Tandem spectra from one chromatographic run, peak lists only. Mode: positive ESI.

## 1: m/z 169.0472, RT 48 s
          m/z INTENSITY [%]
===========================
     156.0458            18
     155.0380            12
     139.0172            17
     138.0115            29
     114.0244            64
     113.0163           100
     103.0318             9
     102.0233            15
      86.0053            11
      79.9792            28

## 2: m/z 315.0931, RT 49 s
          m/z INTENSITY [%]
===========================
     255.0842            12
     253.0922            23
     235.0828            12
     229.1028            12
     227.1126            17
     205.0560            45
     187.0446            26
     169.0460           100
     149.0598            73
     105.0326            28

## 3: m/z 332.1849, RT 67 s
          m/z INTENSITY [%]
===========================
     155.0822             4
     150.0649            13
     149.0591           100
     132.1030             4
     130.0865             3
     116.0678             3
     105.0333            17
      86.0951             9

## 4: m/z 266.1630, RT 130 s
          m/z INTENSITY [%]
===========================
     223.1152             8
     222.1135            32
     165.0529             8
     145.0269             6
     129.1399            10
     124.0484             8
     123.0439           100
     120.0832             7
     112.1118            20
      84.0819             6

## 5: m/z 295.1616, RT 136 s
          m/z INTENSITY [%]
===========================
     295.1608             9
     293.1418             5
     237.1120             6
     195.1142            12
     136.0754           100
     123.0451             7
     119.0487            13
      91.0530            12
      84.0835             6

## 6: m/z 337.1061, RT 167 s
          m/z INTENSITY [%]
===========================
     337.1086             7
     335.1613           100
     237.1191             4
     236.1132             9
     235.1079            74
     189.0279             5
     135.0557            13
     129.1016             9
     120.0798            12
      84.0798             4

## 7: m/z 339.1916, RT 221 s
          m/z INTENSITY [%]
===========================
     182.0811            18
     165.0734            10
     164.0709           100
     152.0706             4
     136.0755            36
     126.0899             4
      83.0852             4

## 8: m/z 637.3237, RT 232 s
          m/z INTENSITY [%]
===========================
     637.3234            38
     513.2406             4
     512.2403            14
     470.2614             7
     469.2573            19
     345.1767            22
     344.1733           100
     343.1658            37

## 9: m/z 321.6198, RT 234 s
          m/z INTENSITY [%]
===========================
     201.0261           100
     183.9984            27
     180.1003            19
     169.0546            15
     168.1028            36
     159.0047            43
     155.0380            17
     138.0133            13
     113.0157            10
     108.0817            18

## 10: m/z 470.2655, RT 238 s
          m/z INTENSITY [%]
===========================
     470.2649            53
     347.1896             4
     346.1850            22
     345.1818           100
     344.1746             8
     303.1722             5
     180.1020             7
     166.0862             8
     126.0907             8
      83.0853             3

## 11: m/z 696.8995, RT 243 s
          m/z INTENSITY [%]
===========================
     437.2322            11
     243.1277             9
     221.1379             8
     180.1017            15
     177.1129            23
     155.0718            14
     133.0858           100
     131.0695             8
      89.0581            31
      87.0440             8

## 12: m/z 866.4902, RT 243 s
          m/z INTENSITY [%]
===========================
     866.4899           100
     866.3345             1

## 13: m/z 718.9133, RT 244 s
          m/z INTENSITY [%]
===========================
     349.1856            10
     305.1584            10
     243.1214            10
     219.1238             9
     180.1014            21
     177.1118            31
     137.0567            11
     133.0858           100
     131.0701            11
      89.0593            74

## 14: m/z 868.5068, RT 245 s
          m/z INTENSITY [%]
===========================
     868.5065           100
     866.4913             5

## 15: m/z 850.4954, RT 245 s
          m/z INTENSITY [%]
===========================
     850.4957           100

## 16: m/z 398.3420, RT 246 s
          m/z INTENSITY [%]
===========================
     398.3425           100
     396.3281            11
     323.1376             1
     267.1182             1
     180.0987             1
     147.1181             1
     123.0812             2
      98.0935             1

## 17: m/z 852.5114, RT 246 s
          m/z INTENSITY [%]
===========================
     852.5109           100
     850.4954            20

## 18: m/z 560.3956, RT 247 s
          m/z INTENSITY [%]
===========================
     560.3950           100
     558.3799            16
     305.1537             1
     250.0686             1
     239.1453             1
     180.1014             3
     179.1184             1
     133.0836             1
     129.1002             1
      86.0975             1

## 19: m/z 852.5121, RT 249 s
          m/z INTENSITY [%]
===========================
     852.5104           100
     850.4954            23
     180.1015             1
     133.0847             1

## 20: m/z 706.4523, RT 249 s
          m/z INTENSITY [%]
===========================
     706.4522           100
     704.4372            76

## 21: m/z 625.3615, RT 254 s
          m/z INTENSITY [%]
===========================
     623.0325            28
     622.0298           100
     594.3365            17
     593.3340            48
     540.0063            11
     477.9879             6
     469.2537            21
     468.2495            60
     344.1734            16
     343.1658             7

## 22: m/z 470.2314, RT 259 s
          m/z INTENSITY [%]
===========================
     347.1523             5
     346.1478            21
     345.1448           100
     317.1498             4
     209.0792             4
     180.1025            21
     168.1003             4
     126.0916             3
     123.0403             6

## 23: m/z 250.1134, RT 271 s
          m/z INTENSITY [%]
===========================
     194.0517             6
     184.0445             7
     183.0503             7
     182.0501           100
     167.0277             8
     165.0242            11
     150.0004             9
     134.0461            46
     107.0337             5

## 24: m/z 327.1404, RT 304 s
          m/z INTENSITY [%]
===========================
     298.1315            55
     269.1247            12
     268.1213           100
     245.1198            25
     239.1151            15
     238.1099            94
     216.1136            13
     215.1080            24
     209.1052            13
     208.1009            21

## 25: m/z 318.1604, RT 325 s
          m/z INTENSITY [%]
===========================
     242.0702            33
     224.0599            41
     206.0492            32
     181.1045             9
     180.1019           100
     138.0928             7
     137.0592            62
     123.0422             7
     121.0902             8
     105.0324             7

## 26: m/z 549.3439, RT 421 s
          m/z INTENSITY [%]
===========================
     258.1688            17
     257.1653           100
     180.1023            11

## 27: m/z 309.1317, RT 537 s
          m/z INTENSITY [%]
===========================
     309.1349            80
     307.1523            61
     251.0928            42
     205.1203            38
     179.1064            42
     179.0671            55
     166.1077            40
     123.0808           100
     109.0653            39
      60.0430            59

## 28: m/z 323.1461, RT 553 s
          m/z INTENSITY [%]
===========================
     323.1463           100
     267.1239            16
     261.1108            18
     256.2638            38
     251.1304            20
     193.0824            29
     149.0947            15
     123.0800            19
      85.0998            18
      60.0455            23

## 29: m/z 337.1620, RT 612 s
          m/z INTENSITY [%]
===========================
     337.1633           100
     335.2181            63
     335.1447            52
     277.1811            59
     277.1400            89
     193.0842            63
     123.0806            74
     109.1014            52
      97.0636            70
      60.0453            58

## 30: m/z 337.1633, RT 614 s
          m/z INTENSITY [%]
===========================
     337.1589            81
     335.2197            73
     223.0932            82
     209.0781            97
     135.1169            77
     123.0796           100
     111.0800            66
     109.0993            65
      97.1002            77
      97.0657            64

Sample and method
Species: Homo sapiens
MS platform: maXis
Preparation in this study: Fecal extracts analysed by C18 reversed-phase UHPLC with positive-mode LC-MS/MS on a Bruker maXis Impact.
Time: baseline
Material: feces
Treatment: baseline before ketone supplementation
Method: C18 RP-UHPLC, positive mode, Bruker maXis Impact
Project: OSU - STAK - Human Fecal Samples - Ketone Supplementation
